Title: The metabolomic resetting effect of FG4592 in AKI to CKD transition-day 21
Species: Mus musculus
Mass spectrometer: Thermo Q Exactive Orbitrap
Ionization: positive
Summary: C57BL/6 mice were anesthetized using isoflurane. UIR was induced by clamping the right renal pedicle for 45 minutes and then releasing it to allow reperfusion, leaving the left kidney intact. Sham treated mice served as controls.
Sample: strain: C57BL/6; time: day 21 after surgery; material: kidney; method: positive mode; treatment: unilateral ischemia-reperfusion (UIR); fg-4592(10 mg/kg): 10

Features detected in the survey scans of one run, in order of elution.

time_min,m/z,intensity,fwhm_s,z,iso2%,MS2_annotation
1.96,118.1,4.4e6,12,-,-,
1.96,127.0,3.0e6,24,-,-,
1.98,192.0,4.7e6,6,1,11,
1.98,194.0,3.9e6,5,1,6,
2.01,279.2,2.3e7,25,-,-,
2.03,162.1,1.9e7,4,1,-,Glutamic acid gamma methyl ester; C6H11NO4 [M+H]+
2.03,348.1,8.3e6,5,1,-,C10H15N5O7P+
2.03,136.1,4.6e6,5,1,-,
2.05,205.1,2.1e8,5,1,6,
2.05,150.1,1.6e8,4,1,8,
2.05,123.1,1.4e8,5,1,1,
2.05,118.1,1.0e8,4,1,2,
2.05,204.1,2.9e7,4,1,10,C9H18NO4+
2.05,176.1,1.0e7,4,1,4,
2.05,130.1,7.5e6,5,-,-,
2.05,146.1,6.3e6,8,1,21,
2.07,150.1,3.1e8,3,1,4,
2.07,153.0,1.2e8,4,1,-,
2.07,133.0,9.6e7,5,1,5,C5H9O2S+
2.07,202.2,6.0e7,7,1,-,
2.07,113.0,4.6e7,5,1,5,
2.07,204.1,4.3e7,3,1,7,C9H18NO4+
2.07,130.0,3.9e7,5,1,6,
2.07,280.1,3.7e7,5,1,3,C11H22NO7+
2.07,124.1,2.6e7,4,1,9,
2.07,146.0,2.0e7,5,1,22,
2.07,104.1,1.8e7,5,1,-,C4H10NS+
2.07,312.1,1.5e7,3,1,-,
2.07,262.1,1.4e7,3,-,-,C11H20NO6+
2.07,286.1,1.2e7,5,1,6,
2.07,169.0,1.1e7,6,1,5,
2.07,371.1,7.2e6,4,-,-,
2.07,148.0,6.2e6,3,-,-,
2.07,158.1,5.8e6,4,1,-,C8H16NO2+
2.07,213.1,4.6e6,6,1,23,
2.07,186.1,4.1e6,5,1,10,C8H12NO4+
2.07,134.0,4.0e6,3,-,-,
2.07,198.1,4.0e6,8,-,-,
2.07,294.1,3.9e6,3,-,-,
2.07,146.1,3.9e6,5,-,-,
2.07,259.1,3.4e6,3,-,-,C9H15N4O5+
2.09,137.0,4.2e8,3,1,1,
2.09,123.1,1.6e8,4,1,-,
2.09,153.0,8.9e7,4,1,1,
2.09,182.1,6.3e7,8,1,4,
2.09,138.0,2.3e7,5,1,-,
2.09,136.1,1.6e7,3,1,-,C8H10NO+
2.09,165.1,1.4e7,6,1,2,
2.09,344.1,6.6e6,6,1,-,
2.11,137.0,1.0e8,4,1,2,
2.11,123.1,5.7e7,8,1,1,
2.11,100.1,2.8e7,5,1,11,
2.11,123.0,2.0e7,6,1,4,
2.11,318.1,1.2e7,4,-,-,
2.11,133.0,8.5e6,6,1,-,
2.11,166.1,5.6e6,6,1,-,
2.13,182.1,2.4e8,4,1,-,
2.13,183.1,2.4e7,5,1,1,
2.13,149.0,2.2e7,4,-,-,
2.13,123.0,2.0e7,5,1,1,
2.13,147.0,1.4e7,5,1,-,
2.13,119.0,1.0e7,5,1,6,
2.13,166.1,5.5e6,5,-,-,
2.15,182.1,1.5e8,4,1,-,
2.15,136.1,3.9e7,4,1,-,C8H10NO+
2.15,100.1,3.1e7,16,1,1,
2.15,149.0,2.2e7,7,-,-,
2.18,182.1,5.4e7,4,1,1,
2.18,279.2,2.2e7,4,-,-,
2.18,165.1,1.2e7,4,-,-,
2.18,113.0,4.0e6,6,-,-,
2.20,268.1,9.7e6,10,1,1,
2.23,279.2,2.2e7,6,-,-,
2.23,123.1,1.9e7,10,-,-,
2.25,149.0,2.3e7,10,-,-,
2.25,279.2,2.2e7,7,-,-,
2.28,130.1,8.4e6,25,1,-,
2.28,118.1,7.7e6,6,-,-,
2.32,279.2,2.2e7,8,-,-,
2.35,149.0,2.2e7,9,1,4,
2.35,113.0,5.2e6,19,-,-,
2.37,137.0,7.8e6,6,-,-,
2.40,137.0,6.3e6,6,-,-,
2.40,194.1,3.2e6,9,1,3,
2.45,279.2,2.6e7,7,1,-,
2.45,149.0,2.5e7,18,-,-,
2.45,118.1,7.5e6,22,-,-,
2.45,324.2,4.4e6,32,-,-,C18H30NO4+
2.47,100.1,3.4e7,15,1,5,
2.47,150.1,1.2e7,7,1,5,Methionine; C5H11NO2S [M+H]+
2.47,132.1,7.3e6,9,1,-,
2.47,137.0,7.2e6,6,-,-,
2.47,294.2,4.1e6,12,1,3,
2.47,133.0,3.5e6,7,-,-,
2.50,279.2,2.6e7,16,1,-,
2.50,132.1,1.7e7,6,1,-,C6H14NO2+
2.52,137.0,1.2e7,9,-,-,
2.52,86.1,5.4e6,4,1,-,
2.57,169.0,3.6e6,6,1,4,
2.62,137.0,1.9e7,7,1,-,
